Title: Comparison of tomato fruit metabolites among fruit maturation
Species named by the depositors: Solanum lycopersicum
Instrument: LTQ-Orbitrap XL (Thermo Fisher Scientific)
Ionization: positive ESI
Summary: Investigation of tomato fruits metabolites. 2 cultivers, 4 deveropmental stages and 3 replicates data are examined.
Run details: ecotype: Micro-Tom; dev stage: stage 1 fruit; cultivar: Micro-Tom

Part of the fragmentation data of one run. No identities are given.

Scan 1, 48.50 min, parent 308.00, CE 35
249.77 12
261.73 10
265.76 100
273.06 30
281.74 27
287.90 16
290.73 98

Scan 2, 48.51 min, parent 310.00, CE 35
201.94 12
216.88 9
233.79 33
253.89 13
281.82 28
292.00 100
300.18 13
300.95 24

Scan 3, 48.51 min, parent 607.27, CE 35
606.91 100

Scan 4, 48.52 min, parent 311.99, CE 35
181.87 1
236.91 1
252.79 1
266.07 1
268.93 1
270.85 1
291.16 1
293.87 1
294.85 1
303.35 1
311.60 100

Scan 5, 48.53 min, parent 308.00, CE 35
153.83 1
190.91 1
268.77 1
281.95 1
290.79 1
307.61 100

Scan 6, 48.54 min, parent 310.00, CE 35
207.81 6
228.77 14
264.14 32
268.07 46
268.84 27
274.28 38
283.03 9
288.98 12
289.75 19
291.00 50
291.92 57
292.71 100
300.98 27

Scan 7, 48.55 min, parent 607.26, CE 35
606.92 100

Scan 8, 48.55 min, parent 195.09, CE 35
194.65 100

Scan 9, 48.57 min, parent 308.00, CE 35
136.83 18
152.80 8
266.79 11
287.25 11
289.71 100
290.75 56

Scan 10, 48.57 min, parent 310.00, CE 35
251.84 65
263.83 25
267.02 9
268.70 10
273.82 10
281.81 88
289.11 19
292.01 100
292.90 15

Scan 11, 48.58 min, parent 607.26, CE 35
606.91 100

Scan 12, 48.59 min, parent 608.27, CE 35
194.75 5
353.70 4
380.51 5
396.33 14
397.00 100
421.06 5
436.10 7
440.79 5
573.33 4
577.06 59
591.02 6
600.71 11
